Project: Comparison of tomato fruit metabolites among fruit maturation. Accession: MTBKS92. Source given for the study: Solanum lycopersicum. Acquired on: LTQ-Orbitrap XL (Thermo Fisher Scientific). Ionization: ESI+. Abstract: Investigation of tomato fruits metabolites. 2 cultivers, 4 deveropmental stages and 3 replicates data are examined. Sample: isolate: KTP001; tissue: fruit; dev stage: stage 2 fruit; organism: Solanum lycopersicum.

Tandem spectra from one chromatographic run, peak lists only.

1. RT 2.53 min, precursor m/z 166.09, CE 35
+++, 25-100% at m/z 119.92.
++, 5-25% at m/z 165.98.
+, 0-5% at m/z 148.95; 147.98.

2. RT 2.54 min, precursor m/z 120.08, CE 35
+++, 25-100% at m/z 119.90.

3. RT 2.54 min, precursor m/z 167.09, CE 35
+++, 25-100% at m/z 120.92.
++, 5-25% at m/z 120.15; 166.94; 149.94.
+, 0-5% at m/z 148.89.

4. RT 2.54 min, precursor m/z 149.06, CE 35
+++, 25-100% at m/z 130.87.
++, 5-25% at m/z 148.87.
+, 0-5% at m/z 120.93.

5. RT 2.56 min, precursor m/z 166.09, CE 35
+++, 25-100% at m/z 119.92.
++, 5-25% at m/z 165.97.
+, 0-5% at m/z 148.86.

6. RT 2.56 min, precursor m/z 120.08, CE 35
+++, 25-100% at m/z 119.92.

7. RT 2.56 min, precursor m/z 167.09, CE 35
+++, 25-100% at m/z 120.94.
++, 5-25% at m/z 119.99; 167.00.
+, 0-5% at m/z 149.84; 148.83.

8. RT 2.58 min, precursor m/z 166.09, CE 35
+++, 25-100% at m/z 119.87.
++, 5-25% at m/z 166.00.
+, 0-5% at m/z 148.86.

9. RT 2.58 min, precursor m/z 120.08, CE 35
+++, 25-100% at m/z 119.91.

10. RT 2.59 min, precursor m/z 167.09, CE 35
+++, 25-100% at m/z 120.93.
++, 5-25% at m/z 120.15; 167.02; 149.96.
+, 0-5% at m/z 148.82.

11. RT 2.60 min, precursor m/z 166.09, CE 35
+++, 25-100% at m/z 119.90.
++, 5-25% at m/z 165.95.
+, 0-5% at m/z 148.87; 148.17.

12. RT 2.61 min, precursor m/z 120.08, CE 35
+++, 25-100% at m/z 119.90.

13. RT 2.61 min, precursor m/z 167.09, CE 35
+++, 25-100% at m/z 120.92.
++, 5-25% at m/z 119.90; 166.96; 149.86.
+, 0-5% at m/z 148.80.

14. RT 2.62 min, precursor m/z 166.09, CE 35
+++, 25-100% at m/z 119.88.
++, 5-25% at m/z 166.00.
+, 0-5% at m/z 148.85.

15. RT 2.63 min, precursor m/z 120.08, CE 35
+++, 25-100% at m/z 119.94.

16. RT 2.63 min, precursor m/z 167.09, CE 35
+++, 25-100% at m/z 120.87.
++, 5-25% at m/z 119.93; 166.94.
+, 0-5% at m/z 149.87; 148.85.

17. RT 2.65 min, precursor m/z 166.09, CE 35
+++, 25-100% at m/z 119.88.
++, 5-25% at m/z 165.95.
+, 0-5% at m/z 148.83.

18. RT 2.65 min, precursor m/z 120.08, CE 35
+++, 25-100% at m/z 119.88.

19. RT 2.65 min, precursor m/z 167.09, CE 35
+++, 25-100% at m/z 120.90.
++, 5-25% at m/z 119.91; 166.91.
+, 0-5% at m/z 149.95; 148.95.

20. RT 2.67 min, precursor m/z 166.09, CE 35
+++, 25-100% at m/z 119.89.
++, 5-25% at m/z 165.89.
+, 0-5% at m/z 148.91; 148.17.

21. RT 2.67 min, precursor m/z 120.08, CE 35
+++, 25-100% at m/z 119.90.

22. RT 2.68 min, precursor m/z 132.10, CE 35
+++, 25-100% at m/z 85.87.
+, 0-5% at m/z 131.89; 103.82.

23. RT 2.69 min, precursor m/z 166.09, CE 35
+++, 25-100% at m/z 119.85.
++, 5-25% at m/z 166.02.
+, 0-5% at m/z 148.95.

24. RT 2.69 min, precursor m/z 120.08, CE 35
+++, 25-100% at m/z 119.90.

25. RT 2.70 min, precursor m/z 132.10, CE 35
+++, 25-100% at m/z 85.86.
+, 0-5% at m/z 131.86; 103.89.

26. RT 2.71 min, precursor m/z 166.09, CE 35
+++, 25-100% at m/z 119.90.
++, 5-25% at m/z 165.92.
+, 0-5% at m/z 148.90.

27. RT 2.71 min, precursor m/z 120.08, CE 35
+++, 25-100% at m/z 120.00.

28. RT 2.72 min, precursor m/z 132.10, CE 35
+++, 25-100% at m/z 85.85.
++, 5-25% at m/z 131.86.
+, 0-5% at m/z 103.90.

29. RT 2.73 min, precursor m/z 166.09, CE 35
+++, 25-100% at m/z 119.93.
++, 5-25% at m/z 166.02; 148.95.

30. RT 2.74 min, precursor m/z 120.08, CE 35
+++, 25-100% at m/z 119.92.
